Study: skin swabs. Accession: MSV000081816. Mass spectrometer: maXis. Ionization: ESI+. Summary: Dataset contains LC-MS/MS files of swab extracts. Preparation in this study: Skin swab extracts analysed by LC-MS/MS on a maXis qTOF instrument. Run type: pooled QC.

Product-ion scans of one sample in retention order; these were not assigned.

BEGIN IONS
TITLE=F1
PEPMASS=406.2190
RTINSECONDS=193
89.0586 44
133.0866 100
144.0851 21
166.0879 16
187.1011 18
197.0529 15
208.9788 17
215.0370 16
221.1364 17
222.1466 16
232.1303 16
265.0747 17
290.9272 14
298.1644 19
306.1891 17
351.7098 20
394.2323 19
395.2213 34
END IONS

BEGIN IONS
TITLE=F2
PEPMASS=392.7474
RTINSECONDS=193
87.0374 31
89.0596 100
132.1019 16
133.0917 24
165.0675 15
166.0864 23
207.1140 21
239.1464 20
279.1656 17
290.9482 22
291.1263 21
307.1345 46
339.9247 18
347.1846 15
357.2329 31
361.7087 28
377.2358 15
384.2324 17
END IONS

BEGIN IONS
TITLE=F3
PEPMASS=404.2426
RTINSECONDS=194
89.0605 43
133.0832 61
162.0741 52
177.1116 29
193.0471 100
217.1249 31
219.1476 36
232.0830 29
243.1221 26
255.1215 25
280.8307 32
286.0710 27
289.9579 28
293.1414 39
342.2269 46
387.1604 39
395.2256 73
395.7344 33
END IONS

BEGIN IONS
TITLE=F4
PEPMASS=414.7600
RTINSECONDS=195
89.0600 45
133.0838 100
134.0846 15
155.0972 16
165.0520 17
219.1191 16
221.1892 14
228.1195 25
235.1200 22
243.1538 14
287.8620 13
288.1440 15
295.1832 14
362.7128 18
371.2817 13
406.2499 25
406.7476 13
413.2034 29
END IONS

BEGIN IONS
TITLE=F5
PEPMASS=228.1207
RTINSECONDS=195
149.1298 12
154.1287 13
169.9709 6
184.1700 15
186.9521 20
212.0913 11
228.1196 100
END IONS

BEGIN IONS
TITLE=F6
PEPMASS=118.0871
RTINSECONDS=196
87.5059 6
118.0864 100
END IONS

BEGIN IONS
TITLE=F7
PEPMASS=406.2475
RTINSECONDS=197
87.0461 49
89.0627 89
133.0880 74
164.8752 39
176.1229 52
177.1101 52
177.1407 62
188.1485 44
193.0477 76
206.1056 48
221.1334 100
228.1254 40
246.0651 38
289.1116 42
299.1565 56
344.2455 35
368.2114 38
406.2462 52
END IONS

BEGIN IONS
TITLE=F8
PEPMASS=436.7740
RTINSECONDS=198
89.0588 38
131.0713 14
133.0865 100
155.0947 14
168.1014 16
177.1056 21
179.1208 18
180.1226 14
195.1210 27
221.1400 19
222.1437 24
239.1590 19
265.1759 15
353.2213 20
384.7377 15
406.2465 15
415.2065 20
428.7596 20
END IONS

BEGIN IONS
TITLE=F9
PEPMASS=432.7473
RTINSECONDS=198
103.0364 45
135.1004 29
201.1306 21
228.1205 100
229.1187 15
235.1434 11
239.1314 11
249.1463 23
251.1538 39
331.2019 18
337.0795 5
353.9776 10
360.0512 34
365.1996 22
366.1144 20
395.1004 10
424.2261 73
430.2592 15
END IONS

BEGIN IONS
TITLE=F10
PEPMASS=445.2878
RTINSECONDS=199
89.0610 75
103.0391 18
133.0850 44
147.1010 25
177.1080 32
188.1033 15
189.1069 18
192.1320 15
193.0513 26
207.1203 15
309.1848 18
327.2257 16
342.6862 19
427.2867 100
429.2541 16
436.7750 39
437.2796 16
442.2944 16
END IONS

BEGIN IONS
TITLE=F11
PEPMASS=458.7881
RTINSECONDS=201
80.0564 15
89.0594 70
90.0632 12
117.0569 12
131.0775 10
133.0873 97
177.1127 100
199.1225 10
221.1381 36
222.1407 15
265.1617 58
309.1907 11
327.2194 18
428.2564 12
441.2648 22
450.2711 23
450.7794 11
457.2428 22
END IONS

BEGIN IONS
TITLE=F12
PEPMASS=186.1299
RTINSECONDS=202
114.9711 29
127.0922 18
143.9973 21
145.1013 63
145.9322 18
163.1170 100
181.1056 17
184.1132 27
186.1305 31
END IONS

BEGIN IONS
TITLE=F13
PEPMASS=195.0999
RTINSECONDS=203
96.9622 100
135.0434 66
137.0656 39
154.0631 50
195.1035 53
END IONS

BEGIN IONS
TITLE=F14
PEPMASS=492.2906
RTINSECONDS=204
87.0472 30
89.0608 84
133.0860 100
166.0863 28
177.1078 95
193.0485 87
210.1142 64
221.1342 36
232.1262 26
261.1337 30
298.1645 54
320.1853 33
368.1931 29
463.2420 44
475.2123 45
481.3058 42
483.2660 41
483.7773 52
END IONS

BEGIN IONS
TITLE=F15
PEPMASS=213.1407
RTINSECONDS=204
103.7446 9
111.0346 7
172.9571 8
213.1411 100
END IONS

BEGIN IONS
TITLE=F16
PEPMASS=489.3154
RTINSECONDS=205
89.0603 27
103.0397 62
133.0865 31
161.1225 27
193.0473 100
235.1641 32
237.0788 36
254.1439 53
277.1397 33
333.0970 27
346.9546 27
351.2388 27
469.2532 27
471.3285 55
472.3094 42
475.2039 59
480.7978 52
483.2867 37
END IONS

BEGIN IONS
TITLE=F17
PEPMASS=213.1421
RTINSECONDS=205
109.0993 13
111.0332 20
117.9533 16
125.9916 34
131.9426 12
144.9767 15
145.0418 21
196.1254 27
213.1453 100
END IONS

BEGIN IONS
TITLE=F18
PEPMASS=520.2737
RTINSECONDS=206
133.0822 44
136.0892 26
147.0874 26
226.1404 38
228.1272 35
238.0467 27
281.2060 35
375.1346 38
393.1581 27
398.0861 32
474.0710 28
501.3046 27
502.2238 29
502.2541 31
513.2740 41
516.7801 37
517.3036 75
520.2809 100
END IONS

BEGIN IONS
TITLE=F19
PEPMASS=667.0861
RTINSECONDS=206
133.0873 8
175.0948 9
178.1120 9
196.1223 7
220.1521 8
228.1135 7
240.1817 9
260.0432 9
345.1448 9
353.2207 9
528.2695 10
540.0215 16
585.6260 7
622.0322 100
623.0364 23
624.0284 14
655.4020 8
657.9016 7
END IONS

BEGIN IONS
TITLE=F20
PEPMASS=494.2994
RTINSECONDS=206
89.0636 17
102.0687 18
117.0883 27
132.0637 16
133.0859 100
150.1029 18
155.0961 34
161.1017 18
177.1093 52
178.1105 18
193.0522 45
221.1368 38
237.0746 34
265.1681 18
397.2397 20
419.2579 18
476.2242 18
494.2986 32
END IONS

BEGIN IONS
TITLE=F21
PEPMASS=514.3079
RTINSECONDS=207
89.0620 41
131.0799 20
133.0862 100
139.0755 30
147.0996 24
177.1044 30
205.1424 21
221.1408 33
266.1677 22
279.1803 24
283.1704 26
309.1870 27
342.1948 24
452.9436 25
505.2933 48
505.8033 36
511.3109 21
514.3005 48
END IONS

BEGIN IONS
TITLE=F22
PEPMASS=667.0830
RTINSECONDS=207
109.0368 10
177.1090 8
228.9259 9
245.1792 8
273.0284 8
302.0389 8
338.9697 8
351.0622 11
371.1872 8
393.9713 12
436.4000 8
477.0085 8
592.8648 10
602.0800 9
611.3227 14
622.0281 100
623.0305 21
663.8787 10
END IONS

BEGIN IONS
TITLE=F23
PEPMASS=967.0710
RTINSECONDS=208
228.1350 7
258.0988 6
333.0714 17
334.0738 6
356.0370 7
385.1476 8
406.0198 7
452.0850 7
462.9362 10
613.9014 7
789.9773 19
892.9563 7
922.0112 100
923.0154 24
924.0076 6
958.7252 10
959.8480 9
964.3731 9
END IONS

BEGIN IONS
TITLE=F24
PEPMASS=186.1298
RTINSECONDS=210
90.0416 34
99.0610 16
105.9337 18
138.9617 21
140.9939 24
145.0860 32
145.1051 47
145.9563 29
162.9440 17
163.1144 100
163.9396 17
175.9837 4
181.9498 33
186.1312 94
END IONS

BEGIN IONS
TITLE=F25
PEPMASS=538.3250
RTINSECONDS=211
89.0606 32
103.0773 11
119.0852 10
133.0858 100
157.0833 19
177.1178 35
221.1299 15
226.1053 11
239.9904 10
243.1485 37
265.1769 11
333.0581 12
353.2271 18
355.2280 10
397.2362 19
519.2477 14
536.2640 18
538.3275 12
END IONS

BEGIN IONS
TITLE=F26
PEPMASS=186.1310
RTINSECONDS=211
95.0975 11
99.0692 16
109.0999 12
129.9769 10
141.9545 15
143.9639 15
145.1056 47
145.9261 20
145.9590 9
151.1109 7
163.1157 100
164.1077 5
169.1208 11
186.1303 46
END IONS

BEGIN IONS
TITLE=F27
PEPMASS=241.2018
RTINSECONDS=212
81.0721 8
123.1170 14
145.0153 5
170.9566 5
185.1177 5
211.9357 1
241.2024 100
END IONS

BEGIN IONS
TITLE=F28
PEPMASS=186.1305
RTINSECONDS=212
101.9625 10
117.9307 4
127.0944 28
133.9713 11
144.9245 14
145.1016 11
145.9264 9
163.1171 69
163.9618 15
164.1146 14
179.9543 9
181.0121 12
186.1291 100
END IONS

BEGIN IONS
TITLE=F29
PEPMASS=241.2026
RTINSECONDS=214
103.0399 40
173.0006 60
185.1178 75
193.9336 85
201.8275 18
225.0545 100
END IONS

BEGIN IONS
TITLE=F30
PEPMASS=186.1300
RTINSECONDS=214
83.9673 5
97.0512 26
99.0614 15
128.0929 17
129.9483 25
140.9726 30
143.9581 25
145.1027 100
145.9504 10
158.1326 25
163.1164 60
171.9121 11
181.1282 11
186.1295 46
END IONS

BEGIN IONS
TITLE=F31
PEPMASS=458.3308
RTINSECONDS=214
103.0752 22
133.0918 22
177.1145 30
221.1481 23
228.1350 28
277.2119 24
336.1486 19
363.9248 22
372.0439 22
383.2592 19
388.0247 24
401.3513 22
407.1295 24
413.1667 25
414.9985 18
436.2253 14
441.3008 100
444.3125 18
END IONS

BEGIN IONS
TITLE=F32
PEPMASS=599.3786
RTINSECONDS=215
89.0608 39
131.0681 20
133.0869 51
134.0898 13
155.0956 20
165.1015 10
177.1116 43
221.1367 14
243.1479 21
264.1628 13
371.2227 11
494.2849 12
569.3868 10
590.8656 62
591.3612 18
591.8738 20
593.8409 13
599.3825 100
END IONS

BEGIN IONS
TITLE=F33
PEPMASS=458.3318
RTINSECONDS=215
89.0529 33
115.0750 29
133.0873 33
147.0986 31
210.0978 36
229.1271 25
287.9272 32
295.0764 26
322.2278 28
333.0247 25
336.1687 32
337.1357 31
353.0307 24
365.2592 28
375.9836 40
398.1892 25
441.3113 100
456.2795 24
END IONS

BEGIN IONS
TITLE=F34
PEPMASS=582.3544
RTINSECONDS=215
87.0447 17
89.0625 17
102.0686 21
133.0858 100
134.0875 17
161.1161 14
168.1110 14
177.1132 36
178.1212 17
221.1374 27
239.1449 14
265.1650 19
360.7267 16
459.2772 13
528.9050 13
547.3318 14
579.8538 18
582.3606 20
END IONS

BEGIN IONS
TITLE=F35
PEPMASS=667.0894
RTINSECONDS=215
175.0421 6
212.1033 6
271.1202 9
287.9343 6
313.2178 10
335.2396 6
351.9637 6
382.1090 7
413.9861 8
475.9834 8
514.8036 6
540.0076 11
571.0161 6
622.0279 100
623.0359 17
648.3371 7
658.1301 14
659.9165 10
END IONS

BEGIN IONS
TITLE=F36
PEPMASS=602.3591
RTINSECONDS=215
117.0913 18
133.0844 100
147.1024 18
265.1536 18
310.2014 18
353.1800 19
419.2196 19
590.8685 42
591.3782 41
592.3785 23
592.8721 21
593.3392 33
593.8419 26
599.3806 56
599.9174 20
600.2497 20
600.3969 70
602.3548 21
END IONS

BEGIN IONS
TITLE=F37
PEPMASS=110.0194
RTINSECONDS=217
87.0062 48
98.0153 9
99.0123 25
99.0297 13
110.0186 100
END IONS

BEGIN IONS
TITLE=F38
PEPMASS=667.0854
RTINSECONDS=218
89.0630 6
133.0857 8
193.0503 37
237.0733 17
310.0201 6
333.9537 6
351.9740 7
368.2052 7
477.9942 10
622.0272 100
623.0224 9
627.6185 6
631.6465 7
651.3278 7
652.3322 6
653.6970 6
664.4058 8
665.4357 9
END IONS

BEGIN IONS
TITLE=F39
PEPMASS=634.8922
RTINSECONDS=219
117.0941 33
133.0850 31
177.1104 100
192.8830 25
218.0922 31
221.1374 64
237.0830 27
245.0982 33
264.1429 26
293.2020 31
298.8123 32
323.1355 25
329.1404 25
333.1143 28
416.1159 45
481.1875 26
513.7524 38
627.3790 35
END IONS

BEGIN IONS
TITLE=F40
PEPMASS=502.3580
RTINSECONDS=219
101.0606 31
119.1095 56
147.1011 75
151.0828 46
161.1099 33
177.1139 48
190.0684 53
201.1233 31
203.1221 33
213.1202 37
219.1191 33
221.1317 40
228.1193 31
260.7861 31
402.1654 33
485.3319 100
497.3036 31
500.2715 32
END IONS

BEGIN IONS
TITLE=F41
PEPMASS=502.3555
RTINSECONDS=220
89.0586 46
115.0773 20
134.0878 21
142.0852 17
147.0964 22
177.1149 27
191.1295 18
283.1616 16
293.1906 17
299.2073 16
321.2056 20
459.7531 17
465.1959 20
469.7863 18
485.3225 100
494.8103 22
500.3248 68
502.3532 96
END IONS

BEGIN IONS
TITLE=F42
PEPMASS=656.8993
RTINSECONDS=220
89.0596 62
117.0939 56
133.0858 100
134.1003 22
177.1254 25
265.1784 28
265.2271 21
276.1627 25
276.8884 21
333.2007 22
352.1947 22
410.0245 27
477.0370 31
478.6916 34
525.1033 22
527.3137 27
575.6696 22
593.1421 37
END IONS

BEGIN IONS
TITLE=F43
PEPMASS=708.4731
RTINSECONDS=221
102.0538 18
187.1397 14
193.0480 100
223.1530 14
229.1190 17
234.1266 18
325.1265 15
370.7962 18
461.2949 16
503.8459 15
531.3428 14
532.3511 20
629.2449 15
670.3711 22
672.9982 23
695.3488 45
704.7238 24
708.4768 98
END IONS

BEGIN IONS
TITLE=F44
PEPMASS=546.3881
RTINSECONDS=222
133.0859 26
147.1069 19
183.9589 22
199.9801 20
231.1213 23
233.1188 22
269.1301 25
291.1617 18
337.2196 27
348.0188 32
355.2222 18
398.8278 18
506.0134 19
510.1597 18
529.3582 28
531.3719 29
531.9373 24
546.3949 100
END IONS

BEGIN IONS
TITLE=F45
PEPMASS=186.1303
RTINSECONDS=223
75.0287 9
99.0630 21
101.0385 9
105.9364 12
118.0046 9
123.0751 9
127.0908 23
139.1124 8
143.0827 8
143.9561 9
143.9747 10
145.1033 70
158.0766 13
163.1139 100
163.9384 10
164.1127 23
181.9488 9
186.1297 90
END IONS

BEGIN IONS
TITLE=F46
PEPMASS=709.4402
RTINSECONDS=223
133.0867 41
134.0865 15
177.1121 46
180.0750 13
193.0469 23
205.1469 18
218.1034 17
237.0451 19
282.0877 14
325.1295 25
371.2271 26
613.3471 16
626.3797 18
685.3289 16
686.3260 14
701.4208 42
703.4056 22
709.4459 100
END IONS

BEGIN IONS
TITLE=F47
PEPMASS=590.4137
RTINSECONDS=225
87.0786 22
89.0581 22
117.1078 15
147.1027 18
206.1522 29
209.0794 24
270.1608 19
311.1975 16
332.1980 19
357.0919 18
366.1927 16
384.2486 22
426.0802 26
511.1900 17
573.3922 23
577.3214 18
584.3178 27
590.4069 100
END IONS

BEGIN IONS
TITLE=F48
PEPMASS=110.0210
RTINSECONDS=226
83.9986 34
87.0023 31
110.0170 100
END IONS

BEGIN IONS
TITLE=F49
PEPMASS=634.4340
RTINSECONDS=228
103.0750 21
131.0665 18
133.0827 26
206.1468 27
230.1535 27
277.2128 31
286.1885 24
310.9140 19
311.2083 23
329.1779 18
337.2242 19
371.2303 18
380.2278 19
395.2772 37
407.0019 26
568.7596 18
632.0544 29
634.4426 100
END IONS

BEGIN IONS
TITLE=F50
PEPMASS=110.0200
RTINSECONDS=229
77.9990 61
82.9994 25
99.0145 100
110.0180 31
END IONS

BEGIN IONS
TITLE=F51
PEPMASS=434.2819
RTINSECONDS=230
89.0592 47
102.0672 32
104.0753 21
109.0805 24
131.0713 19
149.0227 40
155.0989 25
160.1083 28
168.1141 21
176.0689 39
193.0498 80
221.1402 42
228.0857 21
228.1202 100
237.0817 41
244.0839 25
389.7437 21
399.2518 20
END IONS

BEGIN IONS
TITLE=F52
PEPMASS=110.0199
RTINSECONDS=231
89.5065 84
98.5128 100
110.0167 58
END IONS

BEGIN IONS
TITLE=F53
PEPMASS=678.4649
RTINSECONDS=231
103.0748 34
133.0831 26
177.1153 28
228.1116 27
250.0516 23
256.1148 25
294.1757 32
374.2541 23
411.1897 23
470.2682 30
561.2206 39
580.8831 32
607.2665 22
638.2891 30
653.2493 35
661.4135 46
676.4510 23
678.4570 100
END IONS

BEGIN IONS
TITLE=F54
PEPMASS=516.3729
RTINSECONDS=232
99.0411 18
103.0846 37
117.1053 28
147.1007 26
178.1441 21
188.1066 30
219.1562 45
226.1042 18
307.2063 31
339.1964 22
340.7101 21
353.1978 23
406.9373 18
435.2708 22
437.8730 21
499.3520 100
514.2714 21
514.3586 20
END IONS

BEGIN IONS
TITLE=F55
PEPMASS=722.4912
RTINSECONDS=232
205.0980 9
239.0991 11
241.1319 9
253.1029 11
325.1132 10
333.0832 12
425.7535 12
481.0438 12
560.8391 13
566.3396 12
571.7003 10
591.2027 25
600.6989 9
608.3022 10
656.3177 9
675.6553 16
705.8064 25
722.4884 100
END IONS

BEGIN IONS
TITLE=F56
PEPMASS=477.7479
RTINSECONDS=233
109.0731 19
117.0890 15
149.0266 14
175.1139 20
177.1109 28
182.1244 16
193.0477 100
194.0537 20
221.1367 30
264.9100 14
272.1706 15
302.2075 21
309.1370 20
421.7248 15
453.9829 17
466.7502 14
469.7358 14
470.2327 15
END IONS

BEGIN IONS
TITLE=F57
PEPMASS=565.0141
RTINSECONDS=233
89.0588 88
103.0393 21
133.0847 100
146.0931 17
148.0931 19
151.0645 27
175.0955 42
177.1114 92
199.0905 24
218.1366 19
229.1171 17
273.1100 22
298.1828 22
309.1855 41
323.1685 18
463.2415 18
553.7891 18
562.4035 24
END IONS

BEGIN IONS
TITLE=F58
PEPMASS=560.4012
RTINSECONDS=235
191.1229 16
192.1294 12
195.8789 13
205.1427 28
221.1431 20
228.1235 22
230.9219 11
237.1647 16
247.1120 13
258.9834 13
310.1645 14
481.5093 12
488.2815 13
512.7057 12
543.3741 47
543.4293 14
544.3906 15
560.4039 100
END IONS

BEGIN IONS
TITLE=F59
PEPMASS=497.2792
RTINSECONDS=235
89.0625 64
117.0197 30
134.0892 55
147.0989 42
177.1152 33
178.1168 41
193.0497 100
215.1280 40
217.1279 45
237.0814 55
283.1640 37
291.1557 31
304.0516 40
353.2400 37
393.8377 34
465.2632 55
479.7823 36
489.3004 33
END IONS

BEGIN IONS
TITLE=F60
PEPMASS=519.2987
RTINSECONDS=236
133.0854 100
177.1080 21
188.1063 26
193.0506 77
194.0530 26
205.1477 16
238.0867 25
253.1520 17
275.1664 19
291.0271 20
326.1339 24
327.2007 23
363.1926 16
390.2035 22
477.0707 18
510.7754 20
511.2780 18
516.3679 48
END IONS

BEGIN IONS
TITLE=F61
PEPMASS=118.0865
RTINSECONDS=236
101.0575 10
118.0846 100
END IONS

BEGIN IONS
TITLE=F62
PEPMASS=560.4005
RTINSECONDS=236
101.0684 36
147.1019 25
155.0992 34
165.1213 26
169.9336 24
189.1113 29
235.1168 21
249.1643 29
265.1363 29
286.1788 24
302.0425 26
449.1545 18
490.9820 21
497.2475 21
543.3683 28
544.9922 24
557.2726 22
560.3942 100
END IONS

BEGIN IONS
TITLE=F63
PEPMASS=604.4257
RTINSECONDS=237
103.0447 64
131.0443 39
133.0879 60
163.1337 39
177.1092 42
199.1212 49
203.0669 33
241.1460 47
351.2343 100
379.2623 38
380.0843 35
522.8253 50
555.2502 44
564.9838 40
583.0364 39
597.3197 35
602.8137 36
604.4267 89
END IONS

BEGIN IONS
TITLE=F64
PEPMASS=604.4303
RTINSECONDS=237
117.0926 17
124.0826 15
131.0734 14
133.0885 21
163.1046 16
173.0793 18
187.1337 14
193.0455 13
207.0973 15
235.1483 19
253.2171 13
349.9734 16
363.0721 16
409.2870 15
495.7687 23
583.7234 13
588.3938 19
604.4243 100
END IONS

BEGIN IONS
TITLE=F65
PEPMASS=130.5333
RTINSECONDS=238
95.0490 59
113.0609 100
113.1191 9
END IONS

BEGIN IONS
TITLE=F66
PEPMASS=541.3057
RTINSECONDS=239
101.0581 36
133.0880 89
149.0249 33
173.0249 32
177.1106 60
193.0485 100
217.1254 38
237.0738 40
243.1236 32
263.1751 53
281.0960 31
325.6890 32
327.1966 37
331.6745 32
345.1356 33
415.0627 30
480.2286 31
533.2935 33
END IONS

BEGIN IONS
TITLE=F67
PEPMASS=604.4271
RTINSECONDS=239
87.0474 25
133.0835 16
157.9763 15
191.1303 19
197.9005 15
263.0330 15
266.9317 14
272.1800 20
295.1282 17
322.2471 15
323.2333 16
325.2167 21
345.0892 17
439.9130 14
544.9351 17
587.4062 34
602.3998 15
604.4270 100
END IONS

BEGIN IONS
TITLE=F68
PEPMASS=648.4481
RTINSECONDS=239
89.0573 19
103.0744 18
133.0983 18
147.0672 17
147.0973 19
175.1018 20
177.1098 26
188.1008 19
189.1136 24
219.1126 22
245.0758 21
310.2285 17
354.2372 24
500.7946 27
632.4302 35
634.3674 19
645.1335 17
648.4503 100
END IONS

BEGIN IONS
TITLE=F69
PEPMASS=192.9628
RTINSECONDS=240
83.0204 12
148.9713 7
174.9544 38
192.9625 100
END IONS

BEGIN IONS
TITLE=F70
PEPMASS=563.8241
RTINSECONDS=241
103.0760 27
131.0866 33
133.0811 34
177.1103 53
191.1429 29
193.0482 100
235.1564 27
250.1063 28
250.1571 28
283.1715 31
300.8844 28
314.9565 30
326.1346 32
367.2325 31
372.8651 32
394.1934 33
553.3469 27
561.2772 37
END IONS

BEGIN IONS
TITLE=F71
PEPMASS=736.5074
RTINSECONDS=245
117.0912 22
133.0849 34
134.0919 23
190.1205 25
215.1389 29
222.1405 23
262.8839 25
379.3733 20
442.7112 24
444.7520 23
474.8824 26
548.1385 21
616.8853 24
623.7250 21
715.2806 26
719.4752 35
733.7555 24
736.5120 100
END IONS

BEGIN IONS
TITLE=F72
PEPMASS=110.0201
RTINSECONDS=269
87.0008 25
89.5075 27
98.5094 100
END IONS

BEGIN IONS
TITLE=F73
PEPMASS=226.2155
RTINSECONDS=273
162.9216 5
184.9864 5
226.2160 100
END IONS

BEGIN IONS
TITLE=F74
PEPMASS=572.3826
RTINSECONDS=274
110.0389 19
133.0850 26
177.0533 21
209.1130 22
232.1227 17
249.1766 17
268.1693 25
276.1584 21
280.1833 17
297.1754 24
367.2548 100
368.2755 20
413.7098 20
441.1744 17
477.3146 17
535.2892 19
562.8544 19
570.1473 16
END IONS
